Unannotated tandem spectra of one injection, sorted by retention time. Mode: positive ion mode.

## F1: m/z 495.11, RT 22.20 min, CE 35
+++ [above 40% of base peak]	333.06

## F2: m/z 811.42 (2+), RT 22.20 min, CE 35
+++ [above 40% of base peak]	736.91 / 680.22
++ [10-40%]	1165.49 / 788.49 / 722.74 / 681.00 / 666.24
+ [below 10%]	793.61 / 1066.44 / 1222.56 / 1164.52 / 1166.55 / 737.83 / 666.93 / 723.66 / 728.05 / 1065.45 / 1067.43 / 1221.74 / 308.36 / 995.49 / 1223.61

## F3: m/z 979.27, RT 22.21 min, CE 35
+++ [above 40% of base peak]	961.56
++ [10-40%]	564.68 / 446.06 / 859.05 / 925.06 / 488.45

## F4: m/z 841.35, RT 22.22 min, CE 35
+++ [above 40% of base peak]	809.14 / 647.22
++ [10-40%]	684.10 / 652.12 / 679.10 / 626.29 / 791.13
+ [below 10%]	669.90 / 629.09 / 464.27 / 522.22 / 490.23 / 603.05 / 643.11 / 401.25 / 611.20 / 765.29 / 805.12 / 773.06

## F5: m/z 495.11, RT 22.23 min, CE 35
+++ [above 40% of base peak]	333.12

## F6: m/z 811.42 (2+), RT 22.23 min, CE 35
+++ [above 40% of base peak]	736.89 / 680.26
++ [10-40%]	788.44 / 1165.48 / 722.90 / 666.22 / 680.97
+ [below 10%]	793.48 / 1222.51 / 1164.41 / 1066.49 / 1065.54 / 1166.54 / 737.94 / 727.88 / 671.41 / 1223.51 / 794.40 / 308.12 / 995.42 / 728.59 / 456.15

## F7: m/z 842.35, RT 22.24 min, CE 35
+++ [above 40% of base peak]	810.16
++ [10-40%]	648.23 / 685.14 / 680.21 / 653.30 / 627.23 / 792.25 / 647.32
+ [below 10%]	652.41 / 684.36 / 630.19 / 626.28 / 671.07 / 490.15 / 644.01 / 491.16 / 670.24 / 806.30 / 523.21 / 824.18 / 612.36 / 465.21

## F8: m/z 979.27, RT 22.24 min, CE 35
+++ [above 40% of base peak]	799.18
++ [10-40%]	726.82

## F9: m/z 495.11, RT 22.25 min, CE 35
+++ [above 40% of base peak]	333.11

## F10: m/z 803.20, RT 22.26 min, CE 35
+++ [above 40% of base peak]	333.06 / 308.98 / 737.03
++ [10-40%]	495.06 / 728.22 / 729.34 / 680.37 / 474.91 / 785.41 / 626.61 / 553.71 / 722.79
+ [below 10%]	567.80 / 464.41 / 641.05 / 435.38 / 737.88 / 478.94 / 765.20 / 343.18 / 318.25 / 714.34

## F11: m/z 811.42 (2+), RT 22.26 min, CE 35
+++ [above 40% of base peak]	736.79
++ [10-40%]	680.19 / 788.52 / 737.55 / 680.86 / 1165.46 / 666.26 / 722.80
+ [below 10%]	793.59 / 1164.47 / 727.93 / 1222.51 / 1066.47 / 1166.56 / 1065.53 / 723.51 / 995.47 / 794.42 / 1067.48 / 308.31 / 1223.48 / 1221.43

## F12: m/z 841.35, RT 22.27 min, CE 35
+++ [above 40% of base peak]	809.31 / 647.18 / 679.07 / 652.17
++ [10-40%]	684.16 / 626.24 / 808.69 / 629.25 / 669.87 / 791.16
+ [below 10%]	464.20 / 522.06 / 490.27 / 643.16 / 401.21 / 603.29 / 611.25 / 507.94 / 587.30 / 805.16 / 765.03 / 450.05

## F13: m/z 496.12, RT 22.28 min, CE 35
+++ [above 40% of base peak]	334.18 / 333.10
+ [below 10%]	452.10 / 478.26 / 421.24

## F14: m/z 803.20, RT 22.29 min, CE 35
+++ [above 40% of base peak]	333.15 / 309.16
++ [10-40%]	729.40 / 318.12 / 495.04 / 680.40 / 496.26
+ [below 10%]	728.74 / 736.75 / 477.13 / 671.65 / 786.14 / 375.09 / 785.39 / 627.22 / 372.09 / 771.18 / 715.25 / 641.19 / 753.97 / 784.13 / 673.04

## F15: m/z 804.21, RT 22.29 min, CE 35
+++ [above 40% of base peak]	729.24 / 333.03 / 334.18 / 496.18 / 673.21
++ [10-40%]	730.08 / 794.81 / 308.84 / 766.41 / 310.26 / 779.03 / 659.03 / 771.79 / 695.89 / 525.42 / 786.30 / 693.42 / 660.04 / 494.43 / 472.63 / 496.97
+ [below 10%]	759.74

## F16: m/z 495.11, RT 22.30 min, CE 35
+++ [above 40% of base peak]	333.06
+ [below 10%]	451.26

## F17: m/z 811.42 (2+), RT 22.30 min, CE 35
+++ [above 40% of base peak]	736.64 / 680.08
++ [10-40%]	737.41 / 788.21 / 666.12 / 1164.52 / 1165.50 / 722.71 / 680.95
+ [below 10%]	793.19 / 1221.48 / 1222.54 / 1065.41 / 727.66 / 1066.47 / 788.97 / 1166.58 / 794.07 / 801.68 / 994.50 / 308.15 / 723.58

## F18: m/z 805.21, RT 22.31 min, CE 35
+++ [above 40% of base peak]	784.20 / 795.35 / 333.07 / 334.12 / 728.03 / 717.35 / 496.16 / 730.29
++ [10-40%]	428.26 / 673.31 / 613.11 / 310.30 / 448.55 / 557.22 / 787.67 / 477.15 / 309.30 / 357.40 / 335.18 / 629.11 / 553.95 / 405.21

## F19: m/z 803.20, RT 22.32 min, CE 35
+++ [above 40% of base peak]	333.11
++ [10-40%]	309.09 / 495.04 / 317.98 / 729.47
+ [below 10%]	680.65 / 496.20 / 736.47 / 317.02 / 737.84 / 784.39 / 771.17 / 470.83 / 374.99 / 785.10 / 720.30 / 780.98 / 415.48 / 478.33 / 674.99 / 761.54 / 724.01

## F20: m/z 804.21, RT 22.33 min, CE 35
+++ [above 40% of base peak]	729.59 / 673.29 / 333.18 / 309.13
++ [10-40%]	496.11 / 334.24 / 310.18 / 715.66 / 497.21 / 730.30 / 681.45 / 782.06 / 319.24 / 741.64 / 374.96
+ [below 10%]	720.72 / 786.49 / 490.14 / 658.87 / 404.06 / 318.55 / 367.22

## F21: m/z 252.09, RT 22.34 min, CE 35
+++ [above 40% of base peak]	233.97 / 206.10

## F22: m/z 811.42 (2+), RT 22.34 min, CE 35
+++ [above 40% of base peak]	736.99 / 680.52
++ [10-40%]	788.46 / 1165.50 / 723.01 / 666.26 / 736.32 / 679.88
+ [below 10%]	793.68 / 1066.44 / 1164.50 / 1222.53 / 1166.64 / 728.34 / 727.74 / 995.50 / 666.92 / 308.26 / 1065.56 / 1221.58 / 1223.66 / 456.27

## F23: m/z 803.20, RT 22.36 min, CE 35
+++ [above 40% of base peak]	333.19 / 496.07
++ [10-40%]	318.04 / 309.03 / 672.90 / 729.46 / 737.78 / 788.97
+ [below 10%]	495.16 / 604.05 / 370.89 / 290.40 / 728.83 / 785.29 / 354.28 / 715.47 / 271.58 / 736.70 / 775.24 / 666.85 / 471.02 / 638.90

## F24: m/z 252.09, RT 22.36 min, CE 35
+++ [above 40% of base peak]	206.10 / 233.96

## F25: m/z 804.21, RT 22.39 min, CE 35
+++ [above 40% of base peak]	333.04 / 729.86 / 334.13 / 729.04 / 673.36
++ [10-40%]	497.29 / 496.18 / 309.22 / 495.06 / 781.02 / 786.36 / 678.23 / 317.44 / 319.35
+ [below 10%]	691.27 / 628.04 / 318.11 / 706.99 / 470.49 / 310.22 / 291.31 / 642.36

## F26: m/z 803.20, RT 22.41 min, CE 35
+++ [above 40% of base peak]	333.07
++ [10-40%]	309.23 / 495.15 / 318.13 / 496.19 / 737.55 / 308.28
+ [below 10%]	780.73 / 785.38 / 736.71 / 671.68 / 714.54 / 681.41 / 680.81 / 727.31 / 470.83 / 447.31 / 331.07 / 317.18 / 477.16 / 261.13 / 755.90

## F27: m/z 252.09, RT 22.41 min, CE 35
+++ [above 40% of base peak]	206.09 / 233.98

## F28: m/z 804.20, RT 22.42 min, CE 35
+++ [above 40% of base peak]	333.10 / 334.18
++ [10-40%]	309.26 / 729.43 / 558.72 / 496.16 / 497.07 / 696.63 / 673.18 / 781.29 / 610.99
+ [below 10%]	730.34 / 521.31 / 778.19 / 317.87 / 659.71 / 787.17 / 494.84 / 318.85 / 786.20 / 693.25 / 794.29

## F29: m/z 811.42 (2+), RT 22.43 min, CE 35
+++ [above 40% of base peak]	736.92
++ [10-40%]	680.18 / 680.91 / 1165.54 / 788.26 / 666.19
+ [below 10%]	1164.68 / 722.71 / 728.07 / 1222.63 / 1066.51 / 793.65 / 788.90 / 723.40 / 1065.37 / 1166.58 / 666.98 / 308.20 / 1067.57 / 1221.62 / 738.02 / 994.46

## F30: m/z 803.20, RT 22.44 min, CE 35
+++ [above 40% of base peak]	333.04
++ [10-40%]	309.06 / 496.17 / 318.18 / 729.41
+ [below 10%]	495.22 / 781.07 / 442.52 / 723.29 / 680.22 / 623.43 / 308.43 / 785.14 / 738.96 / 658.43 / 317.19 / 666.65 / 720.20 / 663.99 / 736.37 / 640.18 / 784.08

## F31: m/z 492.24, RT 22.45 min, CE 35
+++ [above 40% of base peak]	456.71
++ [10-40%]	191.03 / 474.07
+ [below 10%]	209.13 / 173.26 / 455.97 / 398.17 / 441.17 / 438.92 / 411.24 / 483.08 / 470.06 / 401.70 / 412.34 / 315.99 / 476.98 / 380.38 / 259.28 / 330.23 / 403.36 / 436.49 / 307.93

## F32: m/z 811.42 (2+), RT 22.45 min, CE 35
+++ [above 40% of base peak]	736.74 / 680.16
++ [10-40%]	788.48 / 737.39 / 1165.54 / 680.96 / 666.16 / 793.61 / 723.12 / 1222.45
+ [below 10%]	1164.52 / 1166.57 / 728.08 / 738.04 / 1065.50 / 995.50 / 1066.48 / 802.01 / 1221.57 / 1223.60 / 666.95 / 722.50

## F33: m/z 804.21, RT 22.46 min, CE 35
+++ [above 40% of base peak]	333.08 / 729.33 / 787.61 / 334.26 / 548.16
++ [10-40%]	659.43 / 730.20 / 744.71 / 673.37 / 668.14 / 495.94 / 721.47 / 497.25 / 572.04 / 628.06 / 757.68 / 781.11 / 737.71 / 786.50 / 410.31 / 358.45 / 745.41

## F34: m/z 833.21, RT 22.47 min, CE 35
+++ [above 40% of base peak]	815.51 / 751.12 / 661.28 / 783.16 / 339.02 / 809.57
++ [10-40%]	495.29 / 625.22 / 613.53 / 333.18 / 494.39 / 634.87 / 801.16 / 723.70 / 742.92 / 584.48 / 300.81 / 501.03 / 318.40 / 244.21 / 654.28
+ [below 10%]	702.76

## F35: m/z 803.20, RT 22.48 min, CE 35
+++ [above 40% of base peak]	333.05 / 496.07
++ [10-40%]	729.35 / 309.03 / 495.14 / 627.18 / 737.04 / 681.08 / 784.98 / 728.42 / 670.14 / 737.67 / 322.72 / 370.93 / 317.36 / 707.38 / 775.55 / 327.12
+ [below 10%]	755.31 / 290.78 / 455.21 / 605.35

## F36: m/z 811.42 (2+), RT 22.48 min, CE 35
+++ [above 40% of base peak]	736.77 / 680.31
++ [10-40%]	737.48 / 1165.57 / 788.28 / 666.21 / 722.79 / 793.61
+ [below 10%]	1222.55 / 1164.47 / 789.03 / 1166.65 / 681.37 / 1066.47 / 723.52 / 1065.42 / 995.45 / 728.46 / 727.76 / 308.13 / 1223.50 / 666.90

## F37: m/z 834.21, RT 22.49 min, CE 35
+++ [above 40% of base peak]	802.42 / 752.37 / 738.35
++ [10-40%]	793.89 / 695.86 / 816.42 / 731.37 / 808.45 / 333.09 / 796.13 / 339.06 / 745.49 / 681.89 / 496.20 / 334.15 / 817.57 / 502.12
+ [below 10%]	635.88 / 825.50 / 803.12 / 748.60 / 810.51

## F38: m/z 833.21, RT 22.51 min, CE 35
+++ [above 40% of base peak]	495.12 / 339.14 / 333.20 / 332.57
++ [10-40%]	702.74 / 317.11 / 723.23 / 318.03 / 744.68 / 661.33 / 712.50 / 375.24 / 326.28 / 533.00 / 408.41
+ [below 10%]	428.76 / 708.73 / 477.42 / 811.83 / 759.31 / 718.44 / 667.20

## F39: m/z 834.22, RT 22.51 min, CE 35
+++ [above 40% of base peak]	752.32 / 333.09 / 695.84 / 738.31 / 334.09 / 339.06
++ [10-40%]	802.32 / 595.75 / 810.78 / 809.45 / 357.31 / 793.49 / 319.12 / 340.07 / 482.22 / 758.90 / 573.76 / 780.27
+ [below 10%]	815.95 / 599.36 / 611.74 / 714.91

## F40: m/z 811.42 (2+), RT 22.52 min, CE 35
+++ [above 40% of base peak]	736.91
++ [10-40%]	680.61 / 788.40 / 680.01 / 1165.55 / 666.23 / 722.84
+ [below 10%]	1164.62 / 1066.48 / 794.07 / 1222.61 / 789.10 / 737.84 / 793.31 / 1166.59 / 1221.63 / 666.88 / 681.42 / 1065.44 / 723.53 / 1223.62 / 728.54

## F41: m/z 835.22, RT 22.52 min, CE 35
+++ [above 40% of base peak]	802.67 / 817.58 / 753.10
++ [10-40%]	794.85 / 803.44 / 472.10 / 793.64 / 808.41 / 739.18 / 696.01 / 762.03 / 791.24 / 572.50 / 744.95 / 761.26 / 779.34 / 807.80 / 672.20 / 665.85 / 376.48 / 752.41 / 775.19

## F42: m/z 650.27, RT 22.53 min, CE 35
+++ [above 40% of base peak]	615.65 / 436.32 / 424.88 / 526.11 / 635.91 / 517.03 / 634.09 / 562.41 / 632.78
++ [10-40%]	503.30 / 568.64 / 533.13 / 569.52 / 596.59 / 606.31 / 231.28 / 424.13 / 535.01 / 495.21 / 242.35 / 402.97 / 518.84

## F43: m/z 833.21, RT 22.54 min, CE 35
+++ [above 40% of base peak]	333.20 / 495.02 / 339.18
++ [10-40%]	318.11 / 375.22
+ [below 10%]	555.15 / 815.12 / 728.60 / 670.98 / 800.72 / 269.21 / 801.42 / 493.11 / 428.28 / 660.50 / 538.83 / 629.19 / 272.08 / 816.64 / 477.10 / 467.13 / 691.03

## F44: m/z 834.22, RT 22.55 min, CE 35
+++ [above 40% of base peak]	752.17 / 802.31 / 681.82 / 333.04 / 736.82 / 738.50
++ [10-40%]	793.99 / 695.82 / 340.16 / 713.41 / 816.30 / 339.04 / 319.22 / 816.97 / 739.59 / 318.21 / 672.37 / 481.88 / 684.23 / 472.41 / 496.14 / 780.70

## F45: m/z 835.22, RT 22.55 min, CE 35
+++ [above 40% of base peak]	752.71 / 753.44 / 819.53
++ [10-40%]	795.02 / 696.42 / 334.90 / 339.29 / 472.06 / 802.43 / 681.60 / 817.46 / 772.65 / 679.08 / 793.95 / 709.62 / 754.17 / 340.51 / 704.96 / 795.80 / 290.29 / 573.74 / 377.10

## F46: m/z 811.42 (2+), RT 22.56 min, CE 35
+++ [above 40% of base peak]	736.99 / 680.65
++ [10-40%]	1165.57 / 723.14 / 666.39 / 788.20 / 680.00 / 736.39
+ [below 10%]	788.99 / 728.09 / 1222.53 / 1164.52 / 1066.39 / 793.91 / 737.87 / 1166.59 / 1065.33 / 671.97 / 994.35 / 1221.48 / 995.40 / 793.14

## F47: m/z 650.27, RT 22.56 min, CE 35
+++ [above 40% of base peak]	548.55
++ [10-40%]	568.74 / 632.20 / 619.54 / 538.75 / 583.58 / 640.67 / 524.50 / 521.16 / 534.12 / 480.98 / 558.40 / 585.17
+ [below 10%]	556.91 / 606.12 / 418.10 / 272.25 / 295.65 / 591.91 / 411.23 / 628.32 / 506.41

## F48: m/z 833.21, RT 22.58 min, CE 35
+++ [above 40% of base peak]	333.22 / 339.05
++ [10-40%]	814.85 / 801.86 / 318.04 / 701.55 / 671.45 / 375.29 / 687.70 / 586.06 / 332.47 / 495.29 / 244.15
+ [below 10%]	759.41 / 810.50 / 714.97 / 462.34 / 730.98 / 591.46 / 371.27 / 703.05 / 712.03

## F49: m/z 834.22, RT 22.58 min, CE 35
+++ [above 40% of base peak]	802.44 / 695.79 / 753.07 / 752.32
++ [10-40%]	793.83 / 334.18 / 333.11 / 738.52 / 817.02 / 759.37 / 438.23 / 319.15 / 317.96 / 732.89 / 496.01 / 682.04 / 495.04 / 703.88 / 682.73 / 678.65 / 357.23 / 478.08

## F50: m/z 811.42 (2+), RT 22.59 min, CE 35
+++ [above 40% of base peak]	736.90
++ [10-40%]	680.20 / 680.90 / 666.34 / 788.28 / 1165.49 / 722.79
+ [below 10%]	793.78 / 1222.50 / 1164.43 / 788.95 / 1066.42 / 728.10 / 1166.47 / 1221.63 / 1223.51 / 995.46 / 802.19 / 794.52 / 723.49 / 1065.39 / 737.91

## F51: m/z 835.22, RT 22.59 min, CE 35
+++ [above 40% of base peak]	802.96 / 753.07
++ [10-40%]	695.99 / 794.20 / 812.27 / 752.32 / 795.19 / 526.77
+ [below 10%]	687.75 / 659.28 / 817.65 / 673.08 / 767.44 / 415.34 / 787.09 / 746.55 / 572.13 / 655.84 / 663.56 / 305.01 / 610.87 / 772.13

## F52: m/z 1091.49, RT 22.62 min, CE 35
+++ [above 40% of base peak]	928.60 / 744.18 / 493.23 / 942.47 / 1059.07
++ [10-40%]	753.33 / 573.03 / 590.09 / 1073.19

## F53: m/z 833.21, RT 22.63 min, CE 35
+++ [above 40% of base peak]	338.88 / 793.49 / 698.06 / 333.16 / 602.96 / 775.69 / 619.57 / 659.27 / 712.34
++ [10-40%]	281.59 / 810.17 / 701.46 / 796.76 / 644.12 / 806.27 / 723.96 / 643.48 / 355.22 / 495.15 / 609.75 / 821.53 / 820.32

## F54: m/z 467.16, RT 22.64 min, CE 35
+++ [above 40% of base peak]	305.07 / 449.18 / 451.09 / 207.26 / 337.93
++ [10-40%]	423.07 / 369.12 / 378.58 / 225.09 / 266.29 / 442.06 / 424.14 / 364.31 / 303.41 / 418.08 / 386.38 / 421.51 / 350.99 / 339.29 / 387.08 / 287.33 / 346.14

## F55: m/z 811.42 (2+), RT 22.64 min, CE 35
+++ [above 40% of base peak]	736.75 / 680.23
++ [10-40%]	788.46 / 737.38 / 722.91 / 1165.50 / 666.17 / 681.08 / 793.97
+ [below 10%]	1222.58 / 1066.42 / 1164.54 / 1166.47 / 793.22 / 667.06 / 727.71 / 995.48 / 728.33 / 1065.39 / 1223.73 / 802.12 / 737.99

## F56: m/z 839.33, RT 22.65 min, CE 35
+++ [above 40% of base peak]	821.17 / 695.55
++ [10-40%]	751.72 / 764.81 / 658.88 / 612.63 / 677.42 / 807.12 / 741.05 / 627.48 / 522.31 / 700.40 / 790.99 / 289.58 / 600.28 / 753.42 / 299.23 / 494.00 / 504.83 / 645.17 / 795.25 / 502.25

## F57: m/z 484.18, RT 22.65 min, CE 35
+++ [above 40% of base peak]	467.90 / 207.22 / 308.34 / 289.03
++ [10-40%]	242.00 / 459.22 / 465.60 / 474.64 / 468.57 / 403.30 / 449.98 / 225.10 / 189.34 / 387.03 / 461.32 / 428.12 / 378.48 / 163.25 / 224.40 / 342.29 / 207.94 / 361.22

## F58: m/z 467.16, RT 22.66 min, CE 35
+++ [above 40% of base peak]	305.05 / 387.07 / 225.20
++ [10-40%]	449.43 / 207.33
+ [below 10%]	421.20 / 452.13 / 438.17 / 146.90 / 319.71 / 423.18 / 439.17 / 303.17 / 218.94 / 368.94 / 424.97 / 179.35 / 185.13 / 455.02 / 291.13 / 365.26 / 322.92

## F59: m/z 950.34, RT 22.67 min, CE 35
+++ [above 40% of base peak]	646.30 / 928.94 / 747.59 / 673.81 / 455.16
++ [10-40%]	870.37 / 917.37

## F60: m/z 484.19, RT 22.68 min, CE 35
+++ [above 40% of base peak]	467.54 / 308.05 / 403.00 / 207.14 / 466.13 / 459.10
++ [10-40%]	301.68 / 289.35 / 338.81 / 241.44 / 179.31 / 259.95 / 225.15 / 419.09 / 307.05 / 242.06 / 474.87 / 468.62 / 460.09 / 319.14 / 404.09 / 301.04

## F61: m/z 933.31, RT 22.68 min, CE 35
+++ [above 40% of base peak]	505.17 / 749.95

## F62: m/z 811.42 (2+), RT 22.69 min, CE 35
+++ [above 40% of base peak]	736.71 / 680.20
++ [10-40%]	737.39 / 788.37 / 1165.48 / 723.02 / 666.19 / 681.09 / 793.59
+ [below 10%]	1222.53 / 1066.52 / 1166.50 / 1164.51 / 1221.67 / 666.82 / 1065.47 / 727.74 / 995.48 / 308.13 / 802.07 / 722.41 / 1223.56

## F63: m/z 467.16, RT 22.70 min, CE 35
+++ [above 40% of base peak]	305.18
++ [10-40%]	225.16 / 207.15 / 387.14 / 449.28 / 458.59
+ [below 10%]	329.09 / 338.29 / 423.17 / 319.95 / 422.08 / 259.27 / 230.88 / 263.20 / 185.04 / 267.46 / 203.04 / 425.41

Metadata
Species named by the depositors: Spinacia oleracea
MS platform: LTQ-FT (Thermo Fisher Scientific)
Sample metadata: tissue: leaf; cultivar: Kurohaminstarland; organism: Spinacia oleracea
Dataset: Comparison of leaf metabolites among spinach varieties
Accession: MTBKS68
